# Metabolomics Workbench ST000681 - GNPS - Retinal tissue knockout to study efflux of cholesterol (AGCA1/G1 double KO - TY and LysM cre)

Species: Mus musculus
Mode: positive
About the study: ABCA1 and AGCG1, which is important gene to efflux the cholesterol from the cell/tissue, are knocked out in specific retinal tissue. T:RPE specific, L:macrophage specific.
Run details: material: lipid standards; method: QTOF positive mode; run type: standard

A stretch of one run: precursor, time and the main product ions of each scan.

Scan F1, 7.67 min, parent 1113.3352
[1072.2986,100]
[750.5471,76]
[1113.3279,48]
[812.6077,26]
[371.0984,14]
[579.5311,14]
[355.0682,13]
[445.1158,10]
[429.0884,8]
[1037.2552,6]
[519.1423,3]
[59.0633,3]
[299.0591,3]
[1037.3051,3]
[753.5392,3]

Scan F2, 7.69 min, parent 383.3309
[383.3308,100]
[301.1403,53]
[337.2129,14]
[231.1575,7]
[365.2151,5]
[203.1299,4]
[279.0946,4]
[365.2526,3]
[175.1319,3]
[173.1187,2]
[271.1902,2]
[174.1152,2]
[347.2477,2]
[347.2327,2]
[157.1031,2]
[261.1751,2]

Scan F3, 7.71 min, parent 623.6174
[580.5385,100]
[587.5432,83]
[562.5550,53]
[623.6201,30]
[587.4161,25]
[302.1454,19]
[264.2690,17]
[301.1437,16]
[552.5018,16]
[383.3289,14]
[59.0631,7]
[587.4450,6]
[580.2921,6]
[292.2992,4]
[544.5533,4]
[544.5373,3]
[383.3545,3]

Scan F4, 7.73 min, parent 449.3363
[59.0630,100]
[449.3361,32]
[143.1545,17]
[143.1178,4]

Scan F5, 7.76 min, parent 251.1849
[149.0209,100]
[59.0525,93]
[251.1832,65]
[121.0250,36]
[57.0414,14]
[117.0966,14]
[177.0629,10]
[123.0804,8]
[233.1180,8]
[149.0530,6]

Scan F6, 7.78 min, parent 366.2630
[88.1128,100]
[301.1417,15]
[366.2623,11]

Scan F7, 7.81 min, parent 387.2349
[149.0225,100]
[359.2040,24]
[387.2317,24]
[313.1966,4]

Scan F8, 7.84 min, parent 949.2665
[750.5549,100]
[908.2368,38]
[949.2689,15]
[371.0999,10]
[355.0699,7]
[445.1171,4]
[429.0841,4]
[299.0608,4]
[542.3958,4]

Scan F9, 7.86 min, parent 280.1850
[149.0234,100]
[150.0267,98]
[206.0893,18]
[205.0859,6]
[121.0288,5]
[122.0324,4]

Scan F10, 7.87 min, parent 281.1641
[150.0263,100]
[149.0230,85]
[151.0280,66]
[207.0919,9]
[206.0892,9]
[281.1646,9]
[121.0285,5]
[122.0316,4]
[205.0865,4]

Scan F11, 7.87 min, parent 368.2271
[151.0276,100]
[150.0259,93]
[149.0229,58]
[351.2359,47]
[88.1129,34]
[101.0599,22]
[281.1678,20]
[207.0916,19]
[89.1153,15]
[206.0884,14]
[368.2237,9]
[217.1452,6]
[205.0858,5]
[87.0445,5]
[59.0524,3]
[117.0899,3]
[175.1360,3]

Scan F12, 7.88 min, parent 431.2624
[431.2587,100]
[368.2649,52]
[351.2365,47]
[151.0287,17]
[150.0265,17]
[281.1642,10]
[368.3867,8]
[368.4217,8]
[149.0231,8]
[207.0895,5]
[206.0844,5]
[153.0646,4]
[323.3173,3]
[368.3094,3]
[177.1153,2]
[281.0893,2]
[368.3625,2]
[351.2804,2]
